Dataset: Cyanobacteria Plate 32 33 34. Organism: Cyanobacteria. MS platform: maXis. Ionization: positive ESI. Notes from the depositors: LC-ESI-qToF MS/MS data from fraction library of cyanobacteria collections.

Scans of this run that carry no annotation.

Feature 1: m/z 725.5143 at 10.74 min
mass=115.075;height=9,
mass=133.081;height=8,
mass=158.129;height=8,
mass=175.132;height=9,
mass=255.157;height=10,
mass=389.265;height=9,
mass=549.358;height=9,
mass=722.134;height=8,
mass=722.444;height=20,
mass=725.518;height=100

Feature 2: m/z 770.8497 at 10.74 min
mass=389.253;height=16,
mass=505.338;height=16,
mass=651.427;height=15,
mass=665.449;height=21,
mass=723.486;height=20,
mass=767.471;height=100,
mass=768.477;height=64,
mass=768.871;height=15,
mass=769.197;height=18,
mass=770.847;height=37

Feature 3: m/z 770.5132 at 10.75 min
mass=117.090;height=38,
mass=219.159;height=30,
mass=505.336;height=42,
mass=550.369;height=28,
mass=695.445;height=32,
mass=767.470;height=62,
mass=768.474;height=51,
mass=768.521;height=67,
mass=768.863;height=31,
mass=770.507;height=100

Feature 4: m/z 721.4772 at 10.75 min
mass=173.119;height=20,
mass=283.264;height=16,
mass=491.317;height=17,
mass=549.363;height=20,
mass=563.370;height=16,
mass=593.412;height=15,
mass=607.395;height=23,
mass=718.468;height=17,
mass=719.427;height=100,
mass=719.821;height=19

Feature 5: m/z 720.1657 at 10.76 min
mass=117.092;height=71,
mass=173.117;height=71,
mass=192.121;height=61,
mass=233.178;height=64,
mass=295.203;height=69,
mass=447.294;height=76,
mass=505.334;height=100,
mass=549.359;height=87,
mass=621.431;height=63,
mass=720.168;height=66

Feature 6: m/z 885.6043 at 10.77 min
mass=115.076;height=8,
mass=117.090;height=9,
mass=173.117;height=6,
mass=455.309;height=7,
mass=549.366;height=9,
mass=607.404;height=7,
mass=723.488;height=7,
mass=767.510;height=6,
mass=839.571;height=6,
mass=885.591;height=100

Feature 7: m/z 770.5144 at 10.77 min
mass=117.091;height=26,
mass=433.278;height=18,
mass=447.293;height=17,
mass=549.361;height=16,
mass=665.444;height=17,
mass=709.466;height=18,
mass=767.470;height=33,
mass=768.475;height=34,
mass=768.871;height=16,
mass=770.514;height=100

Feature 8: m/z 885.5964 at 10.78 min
mass=117.090;height=10,
mass=157.121;height=7,
mass=175.134;height=10,
mass=535.341;height=8,
mass=549.363;height=7,
mass=607.400;height=10,
mass=609.269;height=7,
mass=665.454;height=7,
mass=883.594;height=10,
mass=885.591;height=100

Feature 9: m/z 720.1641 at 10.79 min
mass=117.092;height=97,
mass=157.104;height=62,
mass=208.141;height=63,
mass=283.266;height=100,
mass=360.254;height=59,
mass=389.253;height=86,
mass=447.294;height=65,
mass=505.333;height=84,
mass=549.363;height=73,
mass=718.478;height=61

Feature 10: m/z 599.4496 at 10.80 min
mass=219.165;height=2,
mass=406.316;height=2,
mass=596.503;height=4,
mass=599.451;height=100

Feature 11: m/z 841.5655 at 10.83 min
mass=115.074;height=9,
mass=172.107;height=7,
mass=175.132;height=7,
mass=503.240;height=7,
mass=549.358;height=6,
mass=607.399;height=8,
mass=665.447;height=6,
mass=811.548;height=8,
mass=838.569;height=9,
mass=841.564;height=100

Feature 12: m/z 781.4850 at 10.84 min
mass=97.063;height=9,
mass=173.119;height=9,
mass=186.122;height=12,
mass=253.216;height=32,
mass=266.171;height=10,
mass=621.412;height=13,
mass=737.509;height=10,
mass=779.488;height=12,
mass=779.563;height=12,
mass=781.486;height=100

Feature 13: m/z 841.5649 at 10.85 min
mass=161.118;height=11,
mass=175.133;height=21,
mass=389.249;height=15,
mass=390.255;height=10,
mass=565.238;height=16,
mass=627.430;height=10,
mass=767.504;height=9,
mass=781.528;height=11,
mass=838.898;height=11,
mass=841.564;height=100

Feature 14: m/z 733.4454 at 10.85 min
mass=175.133;height=16,
mass=389.246;height=12,
mass=447.297;height=11,
mass=535.348;height=10,
mass=591.375;height=9,
mass=663.423;height=10,
mass=723.486;height=11,
mass=731.454;height=13,
mass=731.564;height=25,
mass=733.444;height=100

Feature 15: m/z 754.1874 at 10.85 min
mass=161.119;height=69,
mass=173.118;height=100,
mass=208.137;height=68,
mass=215.150;height=50,
mass=447.292;height=56,
mass=491.322;height=76,
mass=607.403;height=62,
mass=651.435;height=59,
mass=665.448;height=97,
mass=754.192;height=50

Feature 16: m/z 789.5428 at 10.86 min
mass=117.092;height=27,
mass=173.116;height=28,
mass=179.114;height=23,
mass=219.161;height=22,
mass=311.257;height=37,
mass=613.484;height=22,
mass=679.465;height=34,
mass=723.484;height=32,
mass=767.522;height=35,
mass=789.540;height=100

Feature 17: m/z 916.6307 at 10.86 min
mass=103.074;height=19,
mass=115.077;height=16,
mass=173.114;height=19,
mass=175.132;height=32,
mass=591.261;height=100,
mass=592.267;height=31,
mass=651.420;height=14,
mass=677.299;height=53,
mass=678.299;height=32,
mass=767.513;height=20

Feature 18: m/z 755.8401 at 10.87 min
mass=161.118;height=35,
mass=491.322;height=45,
mass=505.334;height=35,
mass=549.364;height=39,
mass=621.422;height=36,
mass=637.428;height=47,
mass=665.445;height=47,
mass=753.551;height=100,
mass=754.182;height=37,
mass=755.838;height=59

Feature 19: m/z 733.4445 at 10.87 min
mass=175.133;height=11,
mass=229.149;height=9,
mass=491.316;height=12,
mass=607.407;height=15,
mass=651.419;height=11,
mass=666.466;height=10,
mass=677.376;height=9,
mass=731.460;height=12,
mass=731.563;height=16,
mass=733.445;height=100

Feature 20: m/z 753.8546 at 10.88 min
mass=161.118;height=48,
mass=175.133;height=100,
mass=230.152;height=49,
mass=244.168;height=58,
mass=447.297;height=48,
mass=491.319;height=51,
mass=505.336;height=48,
mass=549.364;height=68,
mass=563.374;height=69,
mass=564.400;height=53

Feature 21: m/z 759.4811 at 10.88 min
mass=287.181;height=11,
mass=505.341;height=12,
mass=526.349;height=11,
mass=563.383;height=10,
mass=593.382;height=9,
mass=651.430;height=9,
mass=666.447;height=9,
mass=755.839;height=10,
mass=757.466;height=84,
mass=759.479;height=100

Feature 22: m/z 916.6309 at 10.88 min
mass=143.109;height=25,
mass=161.117;height=24,
mass=591.260;height=100,
mass=592.264;height=43,
mass=677.297;height=88,
mass=678.300;height=30,
mass=723.492;height=26,
mass=781.531;height=25,
mass=883.618;height=26,
mass=913.642;height=29

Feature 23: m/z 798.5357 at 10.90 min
mass=115.076;height=38,
mass=117.092;height=37,
mass=161.118;height=31,
mass=175.134;height=33,
mass=186.124;height=35,
mass=433.274;height=42,
mass=491.317;height=32,
mass=651.429;height=36,
mass=723.487;height=29,
mass=798.540;height=100

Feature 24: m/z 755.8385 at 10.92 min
mass=115.073;height=25,
mass=117.093;height=33,
mass=175.133;height=39,
mass=389.247;height=22,
mass=505.332;height=32,
mass=549.359;height=34,
mass=593.382;height=26,
mass=663.427;height=23,
mass=753.544;height=42,
mass=755.839;height=100

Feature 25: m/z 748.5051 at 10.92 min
mass=179.116;height=18,
mass=313.275;height=22,
mass=446.295;height=17,
mass=495.295;height=26,
mass=505.331;height=19,
mass=621.413;height=23,
mass=723.486;height=29,
mass=745.464;height=37,
mass=746.472;height=23,
mass=748.502;height=100

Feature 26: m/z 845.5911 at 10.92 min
mass=161.120;height=13,
mass=227.200;height=11,
mass=228.205;height=12,
mass=375.235;height=11,
mass=389.253;height=9,
mass=503.241;height=17,
mass=549.359;height=13,
mass=607.395;height=12,
mass=841.640;height=11,
mass=845.594;height=100

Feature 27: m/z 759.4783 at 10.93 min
mass=117.092;height=10,
mass=186.124;height=14,
mass=192.122;height=9,
mass=503.314;height=11,
mass=665.441;height=8,
mass=755.839;height=16,
mass=756.174;height=22,
mass=757.462;height=58,
mass=757.554;height=10,
mass=759.475;height=100

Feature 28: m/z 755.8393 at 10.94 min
mass=117.091;height=19,
mass=161.116;height=24,
mass=375.231;height=19,
mass=563.374;height=22,
mass=593.381;height=17,
mass=607.397;height=23,
mass=709.468;height=22,
mass=753.508;height=89,
mass=753.846;height=24,
mass=755.840;height=100

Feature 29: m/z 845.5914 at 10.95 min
mass=103.077;height=35,
mass=117.091;height=42,
mass=175.133;height=41,
mass=208.132;height=34,
mass=375.246;height=35,
mass=389.258;height=35,
mass=565.244;height=50,
mass=569.883;height=33,
mass=679.460;height=33,
mass=845.594;height=100

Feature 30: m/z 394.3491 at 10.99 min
mass=106.065;height=1,
mass=134.098;height=27,
mass=135.100;height=4,
mass=282.222;height=1,
mass=322.253;height=7,
mass=323.261;height=8,
mass=324.264;height=1,
mass=355.250;height=1,
mass=394.350;height=100

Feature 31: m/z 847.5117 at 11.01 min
mass=161.118;height=8,
mass=175.130;height=11,
mass=274.176;height=8,
mass=317.209;height=6,
mass=375.231;height=6,
mass=549.362;height=9,
mass=767.514;height=6,
mass=781.523;height=8,
mass=839.566;height=9,
mass=847.511;height=100

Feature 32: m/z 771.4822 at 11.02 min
mass=115.075;height=8,
mass=161.117;height=9,
mass=619.396;height=8,
mass=622.425;height=7,
mass=652.435;height=9,
mass=715.422;height=10,
mass=716.406;height=8,
mass=767.505;height=7,
mass=769.483;height=33,
mass=771.480;height=100

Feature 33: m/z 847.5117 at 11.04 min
mass=103.075;height=6,
mass=161.117;height=7,
mass=173.119;height=6,
mass=233.176;height=6,
mass=563.388;height=10,
mass=607.403;height=9,
mass=781.526;height=7,
mass=782.534;height=6,
mass=791.452;height=7,
mass=847.513;height=100

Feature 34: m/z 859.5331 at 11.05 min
mass=117.091;height=13,
mass=161.120;height=22,
mass=175.132;height=17,
mass=186.119;height=12,
mass=651.421;height=12,
mass=804.535;height=15,
mass=825.546;height=12,
mass=838.536;height=13,
mass=857.516;height=13,
mass=859.532;height=100

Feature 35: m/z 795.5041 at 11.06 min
mass=331.206;height=12,
mass=505.331;height=18,
mass=549.355;height=12,
mass=605.405;height=10,
mass=679.458;height=10,
mass=709.475;height=10,
mass=710.484;height=11,
mass=723.492;height=9,
mass=793.524;height=21,
mass=795.501;height=100

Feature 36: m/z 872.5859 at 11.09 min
mass=115.073;height=72,
mass=157.119;height=64,
mass=175.132;height=61,
mass=447.286;height=67,
mass=593.390;height=62,
mass=710.462;height=69,
mass=723.475;height=72,
mass=869.598;height=70,
mass=870.604;height=100,
mass=870.950;height=68

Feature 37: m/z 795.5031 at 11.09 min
mass=115.079;height=20,
mass=117.091;height=14,
mass=431.286;height=12,
mass=446.282;height=11,
mass=563.375;height=11,
mass=665.436;height=12,
mass=680.469;height=14,
mass=683.474;height=12,
mass=793.511;height=28,
mass=795.504;height=100

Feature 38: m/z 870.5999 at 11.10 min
mass=115.077;height=50,
mass=161.118;height=85,
mass=491.316;height=46,
mass=563.381;height=69,
mass=595.257;height=54,
mass=709.470;height=59,
mass=866.849;height=71,
mass=867.317;height=60,
mass=867.587;height=67,
mass=870.605;height=100

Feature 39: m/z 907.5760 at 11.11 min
mass=175.135;height=7,
mass=464.661;height=8,
mass=520.245;height=7,
mass=549.354;height=6,
mass=851.523;height=8,
mass=852.917;height=7,
mass=903.571;height=9,
mass=904.565;height=8,
mass=905.633;height=6,
mass=907.576;height=100

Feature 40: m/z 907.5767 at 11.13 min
mass=175.134;height=4,
mass=259.173;height=3,
mass=295.189;height=4,
mass=651.428;height=3,
mass=767.510;height=3,
mass=851.506;height=6,
mass=903.549;height=7,
mass=903.855;height=4,
mass=904.565;height=3,
mass=907.578;height=100

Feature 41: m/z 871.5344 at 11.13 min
mass=117.091;height=8,
mass=161.120;height=6,
mass=205.144;height=6,
mass=389.249;height=7,
mass=491.315;height=9,
mass=535.230;height=6,
mass=767.509;height=6,
mass=815.464;height=7,
mass=855.572;height=6,
mass=871.532;height=100

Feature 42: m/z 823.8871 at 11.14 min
mass=103.076;height=40,
mass=115.076;height=56,
mass=331.217;height=53,
mass=491.320;height=50,
mass=549.356;height=45,
mass=723.496;height=46,
mass=781.515;height=58,
mass=821.900;height=48,
mass=822.244;height=42,
mass=823.887;height=100

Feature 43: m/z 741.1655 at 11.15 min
mass=173.114;height=20,
mass=295.259;height=21,
mass=447.292;height=20,
mass=491.306;height=19,
mass=607.411;height=20,
mass=723.479;height=19,
mass=738.589;height=20,
mass=739.168;height=31,
mass=739.509;height=28,
mass=741.163;height=100

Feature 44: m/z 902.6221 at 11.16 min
mass=157.102;height=94,
mass=161.117;height=78,
mass=447.289;height=82,
mass=607.260;height=83,
mass=607.401;height=75,
mass=665.445;height=97,
mass=723.483;height=76,
mass=825.562;height=100,
mass=899.654;height=81,
mass=902.618;height=98

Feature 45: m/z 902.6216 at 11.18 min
mass=147.099;height=46,
mass=173.116;height=43,
mass=175.131;height=61,
mass=487.232;height=53,
mass=608.255;height=56,
mass=767.513;height=83,
mass=811.520;height=100,
mass=812.530;height=41,
mass=825.544;height=41,
mass=902.625;height=54

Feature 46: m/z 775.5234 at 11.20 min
mass=117.090;height=6,
mass=497.310;height=10,
mass=593.382;height=5,
mass=607.398;height=6,
mass=665.447;height=5,
mass=771.471;height=8,
mass=772.491;height=9,
mass=773.208;height=5,
mass=773.517;height=100,
mass=775.525;height=14

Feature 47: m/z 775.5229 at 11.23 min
mass=497.311;height=12,
mass=517.276;height=10,
mass=549.363;height=9,
mass=665.443;height=9,
mass=693.959;height=12,
mass=772.484;height=10,
mass=773.202;height=14,
mass=773.518;height=100,
mass=773.871;height=11,
mass=775.521;height=24

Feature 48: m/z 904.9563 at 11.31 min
mass=115.075;height=56,
mass=175.130;height=42,
mass=179.116;height=38,
mass=447.296;height=36,
mass=549.358;height=37,
mass=607.257;height=100,
mass=608.260;height=51,
mass=625.266;height=88,
mass=709.475;height=38,
mass=811.542;height=39

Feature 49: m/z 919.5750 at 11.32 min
mass=173.115;height=9,
mass=231.159;height=8,
mass=254.098;height=16,
mass=477.317;height=8,
mass=511.344;height=9,
mass=562.363;height=8,
mass=665.439;height=9,
mass=723.483;height=9,
mass=753.486;height=8,
mass=919.573;height=100

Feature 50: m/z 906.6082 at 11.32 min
mass=549.366;height=20,
mass=607.254;height=100,
mass=608.254;height=44,
mass=609.253;height=25,
mass=625.264;height=44,
mass=626.269;height=35,
mass=903.344;height=25,
mass=903.561;height=49,
mass=904.570;height=37,
mass=906.620;height=32

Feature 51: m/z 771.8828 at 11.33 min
mass=115.074;height=68,
mass=117.090;height=100,
mass=175.131;height=60,
mass=313.275;height=66,
mass=331.282;height=56,
mass=433.276;height=66,
mass=497.318;height=65,
mass=549.358;height=58,
mass=709.466;height=61,
mass=723.482;height=57

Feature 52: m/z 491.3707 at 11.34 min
mass=242.283;height=4,
mass=254.097;height=5,
mass=488.362;height=3,
mass=489.430;height=5,
mass=491.372;height=100

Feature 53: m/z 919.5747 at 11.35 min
mass=161.115;height=6,
mass=389.252;height=6,
mass=549.362;height=6,
mass=593.399;height=6,
mass=709.478;height=7,
mass=723.476;height=6,
mass=808.529;height=6,
mass=917.534;height=7,
mass=917.576;height=10,
mass=919.573;height=100

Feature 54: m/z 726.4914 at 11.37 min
mass=176.138;height=10,
mass=495.288;height=10,
mass=511.327;height=13,
mass=557.354;height=21,
mass=607.401;height=10,
mass=665.445;height=10,
mass=685.437;height=100,
mass=686.442;height=37,
mass=723.500;height=28,
mass=726.489;height=13

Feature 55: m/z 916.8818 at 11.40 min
mass=161.116;height=100,
mass=174.119;height=41,
mass=175.133;height=48,
mass=233.171;height=56,
mass=313.205;height=50,
mass=453.288;height=40,
mass=475.308;height=41,
mass=723.475;height=50,
mass=749.509;height=53,
mass=781.527;height=43

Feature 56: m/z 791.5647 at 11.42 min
mass=117.090;height=17,
mass=161.117;height=14,
mass=313.274;height=44,
mass=621.417;height=14,
mass=665.444;height=19,
mass=723.490;height=16,
mass=782.520;height=16,
mass=789.527;height=15,
mass=789.550;height=16,
mass=791.562;height=100

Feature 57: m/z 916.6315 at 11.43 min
mass=117.091;height=51,
mass=175.132;height=79,
mass=179.113;height=31,
mass=447.297;height=38,
mass=591.267;height=42,
mass=677.287;height=35,
mass=749.511;height=39,
mass=811.532;height=27,
mass=913.623;height=100,
mass=914.628;height=75

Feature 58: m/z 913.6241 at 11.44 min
mass=375.234;height=14,
mass=549.360;height=14,
mass=593.391;height=12,
mass=607.401;height=12,
mass=665.439;height=17,
mass=857.908;height=13,
mass=909.579;height=13,
mass=910.571;height=22,
mass=911.586;height=11,
mass=913.622;height=100

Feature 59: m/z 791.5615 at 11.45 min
mass=117.090;height=15,
mass=267.208;height=14,
mass=285.218;height=17,
mass=313.273;height=100,
mass=314.273;height=13,
mass=447.299;height=19,
mass=505.338;height=14,
mass=615.497;height=19,
mass=665.440;height=12,
mass=791.559;height=21

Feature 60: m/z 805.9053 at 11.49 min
mass=117.090;height=80,
mass=175.133;height=64,
mass=389.250;height=55,
mass=416.385;height=62,
mass=564.383;height=54,
mass=665.441;height=100,
mass=709.468;height=62,
mass=723.493;height=56,
mass=802.552;height=53,
mass=803.571;height=74
